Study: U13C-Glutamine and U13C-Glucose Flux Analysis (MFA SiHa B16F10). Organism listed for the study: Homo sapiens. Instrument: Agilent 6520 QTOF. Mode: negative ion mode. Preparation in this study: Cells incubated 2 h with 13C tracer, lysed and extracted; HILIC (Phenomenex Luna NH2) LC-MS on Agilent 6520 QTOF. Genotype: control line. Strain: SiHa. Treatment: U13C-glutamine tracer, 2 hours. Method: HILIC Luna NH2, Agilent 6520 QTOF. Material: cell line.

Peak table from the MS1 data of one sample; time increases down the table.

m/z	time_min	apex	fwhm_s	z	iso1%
194.937	7.49	1.4e3	30	-	-
345.116	7.49	1.4e3	13	-	-
177.039	7.49	1.3e3	12	-	-
156.945	7.49	1.1e3	26	-	-
182.070	7.50	2.1e3	31	-	-
171.136	7.50	1.3e3	38	-	-
233.043	7.50	1.1e3	21	-	-
160.043	7.52	2.2e3	20	-	-
782.495	7.52	1.3e3	50	1	47
965.659	7.52	1.2e3	59	-	-
275.105	7.57	1.6e3	54	-	-
352.857	7.57	1.1e3	9	-	-
388.814	7.59	1.6e3	89	-	-
354.853	7.59	1.4e3	85	-	-
143.069	7.59	1.2e3	7	-	-
295.999	7.59	1.2e3	33	-	-
389.307	7.60	1.6e3	67	-	-
448.304	7.62	1.7e3	24	-	-
354.037	7.62	1.0e3	6	-	-
117.058	7.64	1.3e3	12	-	-
616.430	7.64	1.2e3	14	-	-
256.236	7.64	1.0e3	16	-	-
785.516	7.65	2.5e3	22	-	-
822.548	7.65	1.4e3	26	1	40
295.998	7.65	9.7e2	16	-	-
584.164	7.65	9.3e2	23	-	-
208.070	7.67	2.4e3	72	-	-
157.086	7.67	1.8e3	91	-	-
284.267	7.67	1.2e3	31	-	-
163.997	7.67	9.6e2	4	-	-
485.080	7.69	1.4e3	12	1	32
193.053	7.70	2.6e3	60	-	-
618.431	7.70	1.1e3	22	1	36
280.025	7.72	1.5e3	60	-	-
296.001	7.72	1.1e3	22	-	-
272.100	7.75	1.8e3	33	-	-
212.078	7.75	1.3e3	38	-	-
393.140	7.75	9.5e2	21	-	-
281.247	7.75	9.3e2	55	-	-
399.095	7.77	1.9e3	28	-	-
